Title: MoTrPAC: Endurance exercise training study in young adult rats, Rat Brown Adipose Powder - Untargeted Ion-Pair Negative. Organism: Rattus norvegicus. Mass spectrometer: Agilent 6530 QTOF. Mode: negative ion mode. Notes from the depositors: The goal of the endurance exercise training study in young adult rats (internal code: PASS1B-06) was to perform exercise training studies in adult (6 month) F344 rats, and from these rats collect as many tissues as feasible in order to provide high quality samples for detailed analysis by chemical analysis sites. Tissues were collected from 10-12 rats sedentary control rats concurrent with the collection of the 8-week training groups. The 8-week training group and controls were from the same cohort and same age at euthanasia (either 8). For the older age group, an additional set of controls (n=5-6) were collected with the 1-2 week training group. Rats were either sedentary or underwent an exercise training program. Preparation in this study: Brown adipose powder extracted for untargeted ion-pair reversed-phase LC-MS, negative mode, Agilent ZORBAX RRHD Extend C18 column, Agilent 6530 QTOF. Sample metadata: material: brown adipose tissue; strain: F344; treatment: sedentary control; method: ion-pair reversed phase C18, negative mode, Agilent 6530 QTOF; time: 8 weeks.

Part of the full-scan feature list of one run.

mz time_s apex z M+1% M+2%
116.929 55 1.2e4 - - -
643.005 62 2.4e4 - - -
486.021 63 1.5e4 - - -
487.019 63 1.3e4 - - -
404.017 65 1.8e4 - - -
141.021 66 3.5e5 1 5 1
598.973 66 2.3e5 1 16 24
696.953 66 2.0e5 1 19 34
418.988 66 1.9e5 1 13 16
680.979 66 1.9e5 1 19 26
614.948 66 1.8e5 1 15 30
778.959 66 1.7e5 1 21 34
516.967 66 1.6e5 1 15 23
500.993 66 1.6e5 1 15 18
321.007 66 1.4e5 1 10 9
794.934 66 1.4e5 1 21 41
712.928 66 1.3e5 1 17 37
876.939 66 1.2e5 1 22 41
762.984 66 1.2e5 - - -
434.962 66 1.1e5 1 11 24
860.964 66 1.1e5 1 23 36
958.945 66 9.3e4 1 28 41
336.982 66 9.1e4 1 9 17
974.919 66 8.8e4 1 28 47
892.914 66 8.8e4 1 23 50
532.942 66 7.9e4 1 14 35
630.922 66 7.4e4 1 17 39
810.909 66 7.3e4 1 25 49
156.996 66 7.0e4 1 5 8
1056.925 66 6.9e4 1 33 51
942.969 66 6.8e4 1 28 36
1040.950 66 6.1e4 1 34 49
59.016 66 5.8e4 - - -
990.894 66 5.3e4 1 27 59
1072.899 66 5.2e4 1 34 56
239.002 66 4.8e4 1 9 9
1138.930 66 4.7e4 1 43 52
1154.906 66 4.6e4 1 43 60
728.903 66 4.5e4 1 17 45
908.889 66 3.8e4 1 30 62
1122.954 66 3.7e4 1 37 45
1170.881 66 2.8e4 - - -
450.937 66 2.8e4 1 12 28
352.956 66 2.7e4 1 11 27
1088.875 66 2.5e4 1 35 73
1006.869 66 2.2e4 1 27 62
1172.883 66 2.1e4 - - -
826.883 66 2.0e4 1 22 60
548.917 66 1.6e4 - - -
646.897 66 1.2e4 - - -
1186.856 66 1.2e4 - - -
1188.854 66 1.2e4 - - -
220.119 72 1.2e5 - - -
146.083 72 3.9e4 - - -
316.117 73 3.6e4 - - -
179.056 73 2.7e4 - - -
104.036 73 2.2e4 - - -
131.046 73 1.5e4 - - -
239.078 73 1.3e4 - - -
410.128 74 1.5e5 1 14 11
145.062 74 5.1e4 1 8 -
285.113 74 3.7e4 - - -
792.245 74 2.7e4 - - -
667.230 74 2.6e4 - - -
214.049 74 1.6e4 - - -
242.080 74 1.4e4 - - -
381.110 75 1.1e5 1 12 6
660.157 75 6.4e4 - - -
785.171 75 4.4e4 1 29 33
910.186 75 4.1e4 1 29 33
1035.201 75 3.6e4 1 34 41
1160.215 75 3.4e4 1 35 44
506.123 75 2.5e4 - - -
1167.287 75 1.4e4 - - -
124.008 76 3.4e5 1 4 5
499.051 76 2.1e5 1 13 20
874.095 76 2.0e5 1 28 39
749.080 76 1.8e5 1 21 31
999.109 76 1.5e5 1 30 46
624.066 76 1.3e5 1 19 27
1124.124 76 1.2e5 1 40 51
631.137 76 5.7e4 - - -
756.152 76 5.3e4 - - -
1131.195 76 4.5e4 - - -
881.165 76 4.4e4 - - -
1006.180 76 3.9e4 - - -
79.958 76 3.3e4 - - -
964.136 76 1.9e4 1 28 37
1133.194 76 1.8e4 1 39 22
839.121 76 1.8e4 1 26 29
589.093 76 1.5e4 1 18 -
1089.150 76 1.4e4 1 31 39
1008.178 76 1.2e4 - - -
883.163 76 1.2e4 - - -
249.022 77 2.8e5 1 7 9
374.037 77 1.8e4 1 14 14
991.173 77 1.4e4 1 35 44
1116.186 77 1.4e4 1 36 -
741.143 77 1.4e4 1 22 -
866.158 77 1.3e4 1 32 37
616.129 77 1.2e4 - - -
630.120 78 1.0e5 - - -
880.149 78 9.0e4 - - -
755.134 78 7.3e4 - - -
1005.162 78 4.5e4 - - -
364.092 78 3.0e4 1 12 -
1130.175 78 3.0e4 - - -
632.122 78 2.2e4 - - -
1137.243 78 1.4e4 - - -
505.106 79 8.8e4 - - -
636.175 79 5.9e4 - - -
886.204 79 4.6e4 1 48 -
511.161 79 2.7e4 1 23 -
761.189 79 2.4e4 - - -
466.124 79 2.3e4 1 14 -
892.259 79 2.0e4 - - -
637.188 79 1.9e4 - - -
380.091 79 1.8e4 - - -
1011.218 79 1.6e4 1 97 -
762.204 79 1.4e4 - - -
452.139 80 4.6e4 - - -
427.127 80 3.0e4 1 17 -
397.117 80 3.0e4 - - -
88.041 80 1.8e4 - - -
367.107 80 1.4e4 - - -
130.063 81 1.7e4 - - -
353.097 82 4.0e4 1 15 10
228.082 82 2.6e4 1 14 -
582.185 82 1.6e4 - - -
457.169 83 3.8e4 - - -
125.018 83 2.7e4 - - -
686.258 83 1.6e4 - - -
369.101 84 2.4e4 1 17 -
140.012 85 4.0e4 - - -
242.080 85 2.2e4 - - -
78.960 85 1.4e4 - - -
323.078 85 1.2e4 - - -
116.072 86 3.6e4 1 8 -
303.013 98 1.1e4 - - -
111.020 104 2.1e4 1 9 -
148.044 108 1.7e4 1 10 -
319.077 108 1.4e4 1 14 -
306.033 109 1.5e4 1 14 -
230.047 109 1.4e4 - - -
388.036 109 1.2e4 1 13 -
141.017 114 1.5e4 - - -
217.003 116 3.1e4 1 8 -
381.010 116 1.6e4 1 15 -
463.012 116 1.3e4 - - -
234.976 117 1.4e4 1 14 46
299.007 119 1.5e4 - - -
180.067 131 3.0e4 1 11 -
333.143 132 1.5e4 1 17 -
283.164 133 1.8e4 - - -
151.026 135 4.9e4 1 8 -
441.153 141 1.6e4 1 22 -
365.168 142 1.9e4 1 14 -
512.227 142 1.8e4 1 24 -
377.123 142 1.2e4 1 17 49
980.016 143 4.6e5 1 23 4
1037.930 143 1.3e5 1 32 9
283.164 143 7.0e4 1 16 -
374.157 143 4.5e4 1 21 6
130.088 143 3.5e4 1 7 -
436.242 143 3.4e4 1 21 -
1051.945 143 2.8e4 1 34 -
289.184 143 2.1e4 1 9 -
982.993 143 2.1e4 - - -
589.319 143 2.1e4 1 26 -
583.300 143 2.0e4 1 28 -
448.195 143 1.9e4 1 28 37
601.272 143 1.6e4 1 30 45
1051.090 143 1.4e4 - - -
243.062 144 4.6e4 1 11 -
430.223 144 3.7e4 1 21 -
518.245 144 1.4e4 1 23 -
530.199 144 1.2e4 1 33 45
116.929 145 9.3e4 - - -
359.150 145 2.4e4 1 18 -
130.944 145 1.7e4 1 15 -
212.091 145 1.5e4 1 11 -
288.077 147 1.7e4 1 14 -
370.080 148 1.2e4 - - -
117.929 148 1.2e4 - - -
217.003 153 2.0e4 1 7 -
234.976 155 1.2e4 - - -
267.074 215 1.5e4 1 14 -
245.972 226 2.3e4 1 18 6
146.046 227 4.3e4 - - -
315.081 227 2.8e4 1 17 3
183.971 227 2.4e4 1 15 -
331.047 228 1.8e4 1 13 -
217.003 243 1.3e4 - - -
158.939 252 1.4e4 1 19 -
217.003 269 1.2e4 - - -
167.021 274 1.6e4 1 8 -
183.016 275 1.5e4 1 6 -
197.032 276 1.3e4 - - -
158.939 288 1.3e4 - - -
980.017 295 5.4e5 1 23 4
1037.931 295 8.7e4 1 32 10
1051.946 295 3.7e4 1 34 -
1079.941 295 2.7e4 1 39 -
966.000 295 1.2e4 1 21 -
955.971 295 1.2e4 - - -
605.036 300 2.1e4 1 39 13
569.103 300 1.3e4 - - -
547.121 301 8.6e4 1 21 5
487.100 301 7.2e4 1 17 4
975.207 301 1.5e4 1 33 11
428.027 302 2.1e4 1 17 5
425.081 309 4.1e4 1 34 13
679.194 317 1.8e4 1 25 -
333.060 318 4.3e4 1 10 -
891.114 321 2.0e4 1 24 11
467.035 321 1.2e4 1 16 -
445.053 322 1.5e5 1 16 4
273.038 329 6.8e4 1 8 3
547.084 329 4.4e4 1 21 5
372.963 329 2.4e4 1 16 -
569.066 329 1.4e4 1 14 9
134.048 340 1.1e5 1 7 -
326.111 340 7.0e4 1 15 -
439.043 340 3.7e4 1 18 5
266.090 340 3.7e4 1 14 -
586.098 340 3.0e4 1 34 -
533.187 340 2.0e4 1 24 -
116.929 340 2.0e4 - - -
382.031 340 1.9e4 1 20 44
399.029 340 1.2e4 - - -
440.106 342 3.0e4 1 24 5
511.028 342 1.6e4 1 27 7
173.010 344 3.5e4 1 10 -
142.999 344 1.7e4 - - -
435.959 344 1.6e4 - - -
59.015 346 1.7e4 - - -
310.203 346 1.5e4 1 20 -
209.032 348 1.1e4 1 7 -
245.045 350 1.5e5 1 7 2
491.095 350 3.8e4 - - -
344.970 350 1.6e4 1 21 -
163.026 351 4.7e4 1 5 -
191.021 351 4.5e4 1 8 -
316.036 351 1.6e4 1 16 -
346.297 351 1.6e4 1 26 -
147.031 351 1.2e4 - - -
298.025 352 3.1e4 1 13 6
103.005 352 1.1e4 - - -
96.971 354 7.7e4 - - -
176.937 354 4.3e4 - - -
216.929 354 1.3e4 - - -
194.948 355 8.0e4 - - -
412.883 355 2.8e4 - - -
78.960 355 2.6e4 - - -
488.878 355 1.1e4 - - -
314.906 357 3.2e4 - - -
526.825 357 2.1e4 - - -
624.802 357 2.1e4 - - -
292.924 358 3.7e4 - - -
390.901 358 2.3e4 - - -
532.841 358 2.2e4 - - -
630.819 358 2.1e4 - - -
744.760 358 1.9e4 1 5 7
842.737 358 1.3e4 1 5 10
134.895 363 1.3e5 - - -
136.892 363 4.3e4 - - -
135.895 363 1.8e4 - - -
955.972 368 1.3e4 1 23 -
259.022 379 1.3e4 1 7 -
201.038 386 1.8e4 1 7 -
307.035 386 1.6e4 1 11 5
419.048 386 1.2e4 1 15 6
89.025 387 1.8e4 1 5 -
217.003 393 1.7e4 - - -
289.033 394 2.3e4 1 10 -
265.043 396 1.8e4 - - -
96.970 396 1.7e4 - - -
283.069 397 1.3e4 1 21 -
203.083 398 6.2e4 1 12 18
116.929 398 2.7e4 - - -
285.086 398 1.7e4 1 17 24
361.072 398 1.5e4 1 21 25
429.155 398 1.4e4 1 31 42
443.075 398 1.3e4 1 23 24
130.945 399 1.4e4 1 11 -
350.978 401 1.3e4 - - -
558.998 402 1.9e4 1 11 8
462.977 402 1.7e4 - - -
386.984 402 1.3e4 - - -
270.932 402 1.3e4 - - -
365.002 403 8.9e4 1 10 3
552.983 403 1.6e4 - - -
440.990 403 1.5e4 1 11 -
731.012 404 3.1e4 1 16 6
918.991 404 1.3e4 1 22 18
343.021 405 1.6e6 1 7 3
171.007 405 6.4e5 1 4 1
537.016 405 2.0e5 1 11 5
709.030 405 1.8e5 1 14 6
78.960 405 8.8e4 - - -
515.034 405 8.4e4 1 10 4
903.025 405 7.8e4 1 18 9
897.008 405 4.5e4 1 17 8
1091.004 405 4.5e4 1 27 10
1069.022 405 4.0e4 1 24 9
1075.038 405 3.1e4 1 24 11
1097.021 405 2.2e4 1 29 13
914.981 405 2.0e4 1 19 49
724.997 405 1.9e4 1 16 7
1108.977 405 1.8e4 1 26 50
472.063 405 1.4e4 - - -
742.968 405 1.4e4 1 26 41
570.954 405 1.2e4 1 15 42
330.974 409 1.4e4 1 10 43
485.014 409 1.4e4 - - -
297.036 410 5.5e4 1 9 -
103.041 410 2.3e4 1 9 -
417.048 410 1.6e4 1 15 -
367.055 410 1.3e4 1 16 39
229.070 411 1.6e4 - - -
423.064 411 1.6e4 1 21 -
80.917 413 4.8e4 - - -
78.920 413 3.8e4 - - -
300.049 413 2.0e4 1 12 6
306.077 413 1.4e4 1 12 -
166.018 415 7.5e4 1 4 4
423.029 415 2.4e4 1 17 17
288.120 418 1.9e4 1 13 -
116.929 423 1.8e4 - - -
217.003 424 2.4e4 1 8 -
130.944 425 1.5e4 - - -
146.966 426 1.6e4 - - -
299.006 426 1.5e4 - - -
422.999 427 1.1e4 - - -
644.039 429 1.3e4 - - -
319.044 429 1.2e4 1 13 -
834.115 430 3.4e4 1 30 11
982.152 430 1.3e4 - - -
662.103 432 1.3e6 1 26 6
540.055 432 7.3e5 1 20 5
993.657 432 2.7e5 2 81 -
662.604 432 6.9e4 - - -
932.632 432 2.4e4 2 71 -
601.079 432 2.2e4 2 46 -
760.077 435 5.7e4 1 28 -
1004.648 435 2.8e4 2 89 -
762.029 435 2.2e4 1 40 16
744.105 436 4.9e4 1 31 7
684.084 436 4.2e4 1 24 7
725.097 436 2.4e4 1 32 -
562.036 436 2.0e4 1 18 6
644.039 436 1.5e4 1 26 8
612.069 436 1.4e4 2 49 -
747.081 437 1.4e4 1 33 12
985.153 439 2.6e4 1 46 13
322.045 440 5.4e4 1 12 3
61.990 440 1.6e4 - - -
1007.135 440 1.4e4 1 38 12
146.967 441 3.2e4 - - -
423.000 446 1.4e4 1 15 -
355.005 452 1.5e4 - - -
103.005 452 1.3e4 - - -
480.999 452 1.2e4 1 17 -
229.012 453 1.9e4 - - -
350.110 453 1.6e4 1 19 -
980.016 458 3.6e5 1 23 6
982.991 458 1.5e5 1 21 -
1051.946 458 5.6e4 1 32 -
1037.930 458 3.2e4 1 35 -
955.972 458 2.0e4 1 24 34
116.930 458 1.9e4 - - -
423.001 458 1.7e4 1 13 -
141.018 459 2.4e4 - - -
299.007 459 2.0e4 - - -
214.182 459 1.7e4 1 19 -
59.015 459 1.3e4 - - -
381.010 460 1.9e4 - - -
234.977 460 1.5e4 1 12 41
340.996 460 1.2e4 1 13 -
217.004 461 3.6e4 1 10 -
146.967 461 3.0e4 - - -
130.945 463 2.3e4 - - -
303.034 463 2.1e4 1 11 -
325.016 463 1.6e4 1 15 12
305.025 464 1.2e4 - - -
493.026 473 3.8e4 1 17 -
449.058 473 1.4e4 1 19 -
323.029 474 5.3e5 1 12 3
647.065 474 4.2e5 1 22 6
408.006 474 7.7e4 1 13 4
971.100 474 6.5e4 1 33 12
669.046 474 5.4e4 1 21 8
345.011 474 4.3e4 1 14 -
993.082 474 3.9e4 1 32 12
422.955 474 2.0e4 - - -
1015.064 474 1.8e4 1 29 13
420.999 474 1.8e4 1 18 -
405.031 474 1.5e4 1 17 -
754.024 474 1.4e4 1 22 7
671.028 480 4.0e4 1 23 7
